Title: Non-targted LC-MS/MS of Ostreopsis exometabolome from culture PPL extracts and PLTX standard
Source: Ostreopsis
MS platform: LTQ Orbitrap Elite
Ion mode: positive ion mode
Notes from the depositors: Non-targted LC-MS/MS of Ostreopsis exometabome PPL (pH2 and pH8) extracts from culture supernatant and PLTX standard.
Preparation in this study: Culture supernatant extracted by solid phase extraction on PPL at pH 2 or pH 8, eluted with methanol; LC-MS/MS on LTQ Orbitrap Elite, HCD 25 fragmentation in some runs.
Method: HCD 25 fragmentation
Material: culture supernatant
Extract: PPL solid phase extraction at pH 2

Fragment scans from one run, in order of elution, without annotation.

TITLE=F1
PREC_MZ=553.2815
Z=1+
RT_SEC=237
495.277;13
496.281;1
521.198;1
535.207;1
536.236;1
537.200;1
553.287;100

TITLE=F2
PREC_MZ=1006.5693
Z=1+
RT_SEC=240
845.450;5
863.461;7
881.473;9
882.477;5
899.486;12
900.490;7
916.516;5
917.505;9
918.507;5
934.524;13
935.523;12
936.523;6
952.542;13
953.539;12
954.542;6
970.551;19
971.554;14
972.560;6
988.563;63
989.566;39
990.571;13
1006.574;100

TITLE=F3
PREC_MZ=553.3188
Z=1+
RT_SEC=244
509.291;1
553.319;100

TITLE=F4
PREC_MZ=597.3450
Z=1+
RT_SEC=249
553.316;1
597.345;100

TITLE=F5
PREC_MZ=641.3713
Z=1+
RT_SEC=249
641.371;100

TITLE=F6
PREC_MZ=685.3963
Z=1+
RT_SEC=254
685.397;100

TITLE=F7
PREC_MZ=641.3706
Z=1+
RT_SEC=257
597.349;1
641.371;100

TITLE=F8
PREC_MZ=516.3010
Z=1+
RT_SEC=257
161.081;7
182.154;100
183.158;8
249.134;5
387.312;11
471.243;7
478.242;7
482.190;6
496.205;8
496.348;33
497.200;4
497.339;5
498.318;5

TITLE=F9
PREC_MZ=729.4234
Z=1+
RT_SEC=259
729.423;100

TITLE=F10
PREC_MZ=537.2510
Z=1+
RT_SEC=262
518.349;2
519.354;1
537.252;100

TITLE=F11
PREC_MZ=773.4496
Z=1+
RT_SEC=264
773.450;100

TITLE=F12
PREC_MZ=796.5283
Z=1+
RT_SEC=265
733.457;4
751.468;100
752.471;52
753.474;16

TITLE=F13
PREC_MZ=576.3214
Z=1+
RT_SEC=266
161.080;44
205.107;16
249.133;58
293.157;14
311.169;10
355.196;10
399.221;17
443.246;6
499.270;10
501.324;8
541.304;10
544.326;100
545.203;13
545.337;42
557.354;15
558.191;19
558.372;46
559.181;9
559.215;13
559.297;63
559.363;24
560.293;26

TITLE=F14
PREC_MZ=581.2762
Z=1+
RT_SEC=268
581.277;100
581.350;3

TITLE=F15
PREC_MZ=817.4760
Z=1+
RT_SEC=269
817.476;100

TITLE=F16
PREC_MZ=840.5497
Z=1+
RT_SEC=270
777.483;4
795.494;100
796.497;51
797.500;16

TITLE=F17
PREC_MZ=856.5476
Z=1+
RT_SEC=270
420.237;13
464.263;15
465.262;5
819.497;4
837.337;4
839.521;100

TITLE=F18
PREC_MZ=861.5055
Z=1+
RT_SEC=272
861.502;100

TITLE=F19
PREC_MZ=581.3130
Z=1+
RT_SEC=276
523.309;1
566.153;2
581.314;100

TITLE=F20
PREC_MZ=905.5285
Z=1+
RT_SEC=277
905.529;100

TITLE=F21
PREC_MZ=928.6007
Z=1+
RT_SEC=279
469.300;4
513.326;5
557.352;5
601.380;4
645.405;5
795.496;5
839.522;9
840.525;6
883.547;100
884.550;63
885.556;25
886.560;6
887.483;4

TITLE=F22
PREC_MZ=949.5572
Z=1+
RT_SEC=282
949.556;100

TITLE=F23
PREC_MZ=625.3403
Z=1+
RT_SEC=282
567.335;1
625.340;100

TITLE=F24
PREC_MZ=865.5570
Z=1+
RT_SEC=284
302.212;7
420.238;100
421.241;13
464.264;89
465.268;18
865.557;44

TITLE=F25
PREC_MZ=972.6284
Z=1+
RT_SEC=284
309.192;5
327.200;5
371.228;4
469.305;4
513.327;6
557.353;8
601.380;9
645.406;10
663.415;6
689.431;6
707.442;5
733.452;5
795.499;5
796.505;5
839.517;5
883.548;14
884.557;7
927.574;100
928.577;71
929.587;26
931.508;10
955.552;5

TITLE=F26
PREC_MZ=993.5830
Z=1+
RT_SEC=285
993.580;100

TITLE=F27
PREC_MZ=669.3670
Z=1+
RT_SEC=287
669.365;100

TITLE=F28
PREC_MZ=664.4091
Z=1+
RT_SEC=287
178.150;4
288.764;6
401.275;5
602.311;4
608.345;32
609.343;12
617.359;11
619.249;8
624.368;16
626.353;62
627.359;24
628.337;14
630.261;10
631.250;10
644.316;36
645.239;10
645.380;17
646.325;12
647.386;100

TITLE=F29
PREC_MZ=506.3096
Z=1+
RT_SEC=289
345.152;5
389.280;6
403.229;5
405.172;9
417.211;10
428.171;5
434.236;5
434.326;45
447.256;100
448.261;11
461.177;5
461.234;20
469.310;6
472.199;7
472.307;15
473.314;5
486.198;7
486.291;14
487.198;9
487.251;15
487.317;54
488.318;10

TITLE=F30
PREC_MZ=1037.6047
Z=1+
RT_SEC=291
1037.606;100

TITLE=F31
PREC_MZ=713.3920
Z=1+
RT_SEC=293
655.389;1
713.392;100

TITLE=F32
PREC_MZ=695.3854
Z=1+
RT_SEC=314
315.142;1
359.167;1
597.311;1
623.361;16
624.366;1
651.349;1
695.382;100

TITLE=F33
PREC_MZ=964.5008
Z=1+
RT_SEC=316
432.238;1
778.413;2
796.426;4
797.428;2
808.424;2
820.425;2
826.436;3
827.438;1
838.436;4
839.439;2
856.446;8
857.449;4
892.463;1
910.473;4
911.477;2
928.484;8
929.488;4
930.492;1
946.494;16
947.498;8
948.501;2
964.504;100

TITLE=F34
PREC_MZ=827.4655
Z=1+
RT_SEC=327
359.165;1
729.382;1
755.438;21
765.393;1
767.431;3
781.414;3
807.463;2
825.439;2
827.460;100

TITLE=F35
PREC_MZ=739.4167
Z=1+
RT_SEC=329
491.280;1
535.309;4
579.334;1
597.345;2
623.363;2
651.355;6
667.387;20
677.332;2
678.335;1
693.370;1
695.381;5
737.392;5
739.408;100

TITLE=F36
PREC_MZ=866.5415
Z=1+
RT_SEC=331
420.236;8
464.265;9
641.371;10
807.434;5
809.449;100
823.505;9
847.470;7
848.472;9
849.481;67

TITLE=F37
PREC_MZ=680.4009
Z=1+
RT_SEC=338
528.328;6
546.339;12
564.350;16
623.353;5
630.246;7
636.357;5
644.388;22
645.268;5
645.386;9
647.240;6
647.389;5
648.238;9
649.240;10
660.394;6
661.279;8
661.412;24
662.283;17
662.391;100
663.282;14
663.391;36
664.372;35
678.376;14

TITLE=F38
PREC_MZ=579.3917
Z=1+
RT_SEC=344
217.123;4
261.147;6
279.158;6
305.176;6
323.185;4
349.202;8
367.212;6
393.227;5
411.238;5
455.264;9
461.336;9
499.294;6
543.317;100
544.321;56
545.327;11
561.240;8
561.321;8
561.391;51
562.230;5
562.342;5
577.350;7

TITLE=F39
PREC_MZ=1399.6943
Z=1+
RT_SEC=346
787.319;8
965.466;13
1037.505;14
1045.524;10
1055.507;14
1057.515;8
1117.539;11
1129.616;8
1165.621;19
1183.609;24
1201.629;21
1219.613;28
1237.616;46
1255.616;65
1273.624;88
1291.630;100
1309.642;87
1327.649;84
1345.656;44
1355.776;12
1363.669;47
1381.691;44

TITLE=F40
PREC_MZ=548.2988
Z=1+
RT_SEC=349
305.176;7
337.202;5
349.199;10
381.227;11
411.238;6
467.263;53
468.267;16
475.249;12
476.280;4
485.273;5
491.277;6
491.319;11
513.269;100
514.273;41
528.339;4
531.216;5
531.284;14
532.279;4

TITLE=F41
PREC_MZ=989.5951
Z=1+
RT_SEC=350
895.517;4
917.544;12
935.555;100
936.557;45
943.498;4
953.571;45
954.574;29
957.400;5
969.489;5
970.385;5
970.526;8
971.395;6
971.559;17
972.582;12
987.533;36

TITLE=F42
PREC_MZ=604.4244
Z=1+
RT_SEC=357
554.383;8
572.394;100

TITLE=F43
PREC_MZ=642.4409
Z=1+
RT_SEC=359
272.200;4
290.212;4
578.368;5
583.310;26
588.420;5
604.348;60
605.354;21
606.351;9
606.424;29
607.437;6
608.383;13
609.253;4
610.264;4
622.429;5
623.299;9
624.303;7
624.438;100
625.255;7
625.442;24
640.316;5

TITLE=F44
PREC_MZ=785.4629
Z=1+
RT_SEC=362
60.927;2
62.093;2
75.976;2
97.113;2
127.106;2
181.123;4
239.105;2
247.995;2
258.246;2
266.151;2
460.488;2
539.200;2
561.087;2
631.292;2
725.434;7
726.435;4
772.991;2
783.435;26
785.459;100

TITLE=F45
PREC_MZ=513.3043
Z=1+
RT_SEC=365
147.044;10
161.096;11
213.127;12
231.138;76
232.141;11
247.133;11
257.153;9
275.164;100
276.167;17
291.159;15
293.174;22
319.190;57
320.194;13
335.185;19
337.201;20
363.216;56
364.220;16
381.227;15
407.242;13
425.253;22
429.212;18
469.280;20

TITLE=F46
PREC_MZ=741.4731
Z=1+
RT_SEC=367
663.436;20
664.441;9
681.447;100
682.450;46
723.458;24
724.462;12
739.425;12

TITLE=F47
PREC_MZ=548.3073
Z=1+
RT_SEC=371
393.099;4
427.691;4
437.253;9
451.106;4
452.116;8
483.258;41
489.303;30
490.304;6
491.261;100
514.352;11
515.185;11
528.212;6
528.297;5
528.370;32
529.206;12
529.297;20
529.374;10
530.299;6

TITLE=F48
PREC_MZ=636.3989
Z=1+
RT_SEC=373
264.712;8
275.166;18
319.192;14
335.186;7
363.215;21
461.284;5
469.281;10
525.306;53
526.312;6
563.309;19
571.311;100
572.315;19
574.289;6
577.357;33
578.355;9
598.300;13
601.323;19
603.256;6
603.332;6
604.350;6
605.335;6
617.361;22

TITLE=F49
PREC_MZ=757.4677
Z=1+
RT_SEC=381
661.421;7
679.431;28
680.434;8
697.441;100
698.445;34
739.452;34
740.456;14
757.464;8

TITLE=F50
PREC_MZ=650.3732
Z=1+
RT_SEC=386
228.973;10
242.178;10
313.701;10
420.236;11
453.488;12
487.286;11
550.411;17
569.330;44
579.358;29
593.342;45
599.313;19
607.307;12
613.362;25
615.332;63
616.237;29
617.243;31
621.343;17
630.318;48
631.336;35
632.325;100
633.331;24
650.378;56

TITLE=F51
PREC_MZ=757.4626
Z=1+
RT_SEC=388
625.357;9
661.424;5
679.430;23
680.436;6
697.441;100
698.445;30
720.434;8
739.457;28
740.464;7
755.437;31

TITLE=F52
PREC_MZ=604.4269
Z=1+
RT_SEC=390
376.167;7
449.234;4
529.284;7
554.385;7
559.304;4
571.249;5
572.394;100
573.401;5
585.240;6
585.320;5
602.334;9

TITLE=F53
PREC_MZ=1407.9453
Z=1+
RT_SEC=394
1155.810;41
1173.823;50
1191.826;58
1209.834;66
1210.841;39
1227.843;53
1228.841;42
1245.851;59
1246.863;42
1263.864;68
1264.867;47
1281.873;61
1282.874;44
1299.885;51
1317.897;54
1318.899;39
1335.899;52
1336.909;38
1353.920;68
1354.917;65
1371.928;100
1372.929;88

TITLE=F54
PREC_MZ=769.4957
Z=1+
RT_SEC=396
769.490;100

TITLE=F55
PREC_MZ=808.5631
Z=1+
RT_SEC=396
309.191;9
367.233;37
563.299;15
619.330;12
641.366;18
672.406;5
690.416;8
709.439;8
764.331;8
770.406;14
771.395;15
772.407;10
773.446;6
774.332;5
775.354;11
777.315;6
788.460;100
789.470;68
790.449;17
791.335;9
791.547;27
792.535;17

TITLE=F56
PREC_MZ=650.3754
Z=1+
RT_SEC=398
217.122;21
261.149;14
263.145;8
305.174;21
349.200;38
393.227;12
465.265;10
565.239;9
568.384;100
569.382;16
585.326;25
615.336;95
618.290;8
618.412;29
630.266;22
631.257;18
631.340;17
632.018;10
633.364;9
634.324;8
648.362;15
650.371;32

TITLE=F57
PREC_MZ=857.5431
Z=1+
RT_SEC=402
711.357;1
799.407;2
800.408;1
813.460;1
825.401;1
838.331;1
839.438;1
840.430;1
841.468;1
855.513;2
857.544;100

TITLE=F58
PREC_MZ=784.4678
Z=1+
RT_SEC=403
261.149;8
305.173;9
349.200;10
393.224;6
417.203;5
581.308;5
651.331;5
719.396;5
725.465;100
726.464;7
746.402;10
747.416;40
748.425;31
749.442;22
751.293;9
752.366;9
753.298;8
764.346;10
765.367;21
766.269;8
766.393;22
767.394;17

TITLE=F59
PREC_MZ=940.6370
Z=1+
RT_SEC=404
441.268;24
499.309;100
500.317;36
773.451;39
875.469;30
880.467;13
883.469;21
887.503;18
889.507;15
896.494;19
897.490;20
905.519;63
906.525;51
907.500;21
908.480;20
909.371;22
915.466;15
922.515;26
923.376;25
923.535;50
924.367;16
938.516;46

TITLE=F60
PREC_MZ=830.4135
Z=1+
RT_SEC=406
697.378;5
758.368;5
769.394;5
770.500;10
776.382;5
794.391;9
810.370;6
811.397;4
812.387;9
828.532;100
830.425;4

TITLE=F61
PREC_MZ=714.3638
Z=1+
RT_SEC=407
256.060;10
274.068;21
405.281;9
524.338;19
542.346;17
543.353;7
560.355;17
581.350;17
582.365;8
655.367;32
656.374;7
657.354;4
660.363;7
678.332;34
679.351;11
682.271;9
682.372;5
694.396;8
695.362;24
696.351;100
697.357;31
712.434;10

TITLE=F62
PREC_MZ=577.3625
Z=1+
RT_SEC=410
505.335;100
506.338;11
577.359;5

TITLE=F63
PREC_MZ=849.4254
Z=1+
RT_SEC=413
655.409;22
656.413;7
673.420;45
674.423;14
691.431;22
692.433;8
733.440;10
735.377;8
751.452;23
752.454;8
753.386;54
754.389;18
771.396;100
772.399;34
789.407;48
790.410;21
813.408;10
814.412;5
831.422;17
832.435;6
